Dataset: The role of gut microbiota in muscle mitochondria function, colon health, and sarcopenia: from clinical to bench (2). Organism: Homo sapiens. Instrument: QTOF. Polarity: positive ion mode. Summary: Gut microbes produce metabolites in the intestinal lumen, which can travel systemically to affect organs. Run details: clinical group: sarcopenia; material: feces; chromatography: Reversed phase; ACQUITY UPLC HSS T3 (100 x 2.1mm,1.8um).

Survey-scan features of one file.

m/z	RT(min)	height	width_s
245.088	2.25	1.3e3	3
211.107	2.26	2.1e3	3
126.092	2.26	1.4e3	2
185.129	2.27	3.8e3	3
304.177	2.27	2.7e3	3
162.055	2.27	1.3e3	3
105.070	2.31	8.8e4	3
122.096	2.31	2.4e4	3
77.039	2.31	3.5e3	3
79.055	2.31	3.1e3	3
103.054	2.31	2.1e3	3
275.110	2.31	2.0e3	3
297.181	2.31	6.8e3	2
72.081	2.34	2.8e3	7
267.171	2.35	4.7e5	4
250.144	2.35	1.4e4	4
137.060	2.35	6.5e3	4
210.129	2.36	5.9e3	3
192.096	2.36	5.1e3	3
193.102	2.36	3.0e3	3
261.131	2.38	2.6e4	2
239.149	2.38	1.6e4	2
188.070	2.38	5.8e3	3
205.097	2.38	4.2e3	3
277.105	2.38	1.8e3	2
256.175	2.39	1.9e3	3
231.170	2.40	7.0e3	3
146.117	2.41	1.5e3	4
200.047	2.43	1.3e4	3
154.042	2.43	7.9e3	3
454.228	2.43	1.5e3	3
234.133	2.45	6.4e3	2
256.116	2.45	2.5e3	3
271.081	2.46	2.0e3	3
272.128	2.49	5.9e3	4
248.095	2.49	1.8e3	3
350.232	2.50	2.0e3	3
281.186	2.51	2.6e3	3
262.987	2.55	2.0e3	4
265.155	2.56	3.2e3	4
209.079	2.58	1.7e3	4
350.232	2.60	1.5e3	4
245.186	2.61	6.9e3	3
319.136	2.61	2.2e3	3
309.192	2.62	5.7e3	3
265.068	2.64	1.9e3	2
265.155	2.66	4.2e3	3
305.157	2.66	2.9e4	2
300.202	2.66	1.7e4	2
283.175	2.66	1.1e4	3
461.126	2.66	3.5e3	3
456.170	2.66	2.3e3	3
321.131	2.66	2.2e3	3
234.133	2.66	1.4e3	2
319.151	2.67	4.0e3	3
213.073	2.69	2.6e3	2
87.044	2.69	2.2e3	3
295.165	2.70	2.2e3	4
268.154	2.71	5.2e3	3
215.082	2.73	2.5e3	4
317.120	2.74	1.6e3	3
153.091	2.75	1.3e3	52
114.092	2.76	4.6e3	3
120.081	2.76	1.7e3	4
323.208	2.76	5.7e3	3
247.058	2.76	4.1e3	3
123.044	2.76	3.5e3	3
86.097	2.76	1.5e3	4
209.079	2.76	1.5e3	5
245.186	2.77	1.2e4	3
265.155	2.77	4.1e3	4
268.118	2.77	2.0e3	3
144.082	2.81	1.9e5	3
161.108	2.81	1.6e4	3
143.073	2.81	1.7e3	4
298.097	2.81	1.1e4	3
136.062	2.81	1.9e3	3
196.097	2.82	1.5e3	4
130.159	2.84	1.6e3	4
295.165	2.85	1.5e3	4
271.075	2.88	1.5e3	3
344.228	2.89	1.9e4	2
349.183	2.89	1.4e4	3
327.201	2.89	4.4e3	3
365.157	2.89	1.8e3	3
291.174	2.90	2.6e3	3
256.964	2.90	1.7e3	62
303.134	2.92	1.7e3	3
160.076	2.93	3.7e3	4
195.089	2.99	1.8e3	2
245.186	3.00	5.2e3	3
223.044	3.03	1.6e3	3
110.065	3.04	1.5e4	3
185.097	3.04	3.4e3	3
82.071	3.04	2.4e3	3
203.032	3.06	3.6e3	3
267.120	3.06	2.9e3	5
231.113	3.07	5.2e3	3
158.096	3.07	2.4e3	4
371.227	3.07	1.5e3	3
